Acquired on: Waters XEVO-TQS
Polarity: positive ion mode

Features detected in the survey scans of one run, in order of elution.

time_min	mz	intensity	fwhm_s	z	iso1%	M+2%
9.86	240.757	1.3e7	10	-	-	-
9.88	185.174	2.0e7	14	-	-	-
9.88	299.476	2.0e7	13	-	-	-
9.88	399.684	1.9e7	13	-	-	-
9.88	298.708	1.9e7	16	-	-	-
9.88	185.302	1.8e7	13	-	-	-
9.88	341.353	1.7e7	19	-	-	-
9.88	198.686	1.7e7	9	-	-	-
9.88	185.238	1.7e7	13	-	-	-
9.88	184.853	1.6e7	12	-	-	-
9.88	420.685	1.6e7	9	-	-	-
9.88	341.161	1.5e7	34	-	-	-
9.88	278.602	1.4e7	24	-	-	-
9.88	341.417	1.4e7	20	-	-	-
9.88	177.297	1.3e7	12	-	-	-
9.88	421.710	1.3e7	5	-	-	-
9.88	85.205	1.2e7	26	-	-	-
9.88	259.263	1.2e7	8	-	-	-
9.89	199.070	2.2e7	23	-	-	-
9.89	421.582	1.9e7	8	-	-	-
9.89	268.356	1.8e7	130	-	-	-
9.89	88.984	1.6e7	66	-	-	-
9.89	399.748	1.6e7	8	-	-	-
9.89	80.786	1.5e7	68	-	-	-
9.89	341.033	1.5e7	29	-	-	-
9.89	111.143	1.4e7	33	-	-	-
9.89	284.557	1.4e7	8	-	-	-
9.89	57.025	1.4e7	20	-	-	-
9.89	57.218	1.4e7	14	-	-	-
9.89	83.220	1.3e7	18	-	-	-
9.89	147.198	1.3e7	38	-	-	-
9.91	145.021	1.2e7	8	-	-	-
9.93	110.823	1.6e7	20	-	-	-
9.93	88.856	1.4e7	44	-	-	-
9.93	285.197	1.3e7	11	-	-	-
9.93	144.893	1.2e7	5	-	-	-
9.94	215.143	1.8e7	31	-	-	-
9.94	205.409	1.7e7	113	-	-	-
9.94	146.878	1.5e7	97	-	-	-
9.94	267.780	1.4e7	40	-	-	-
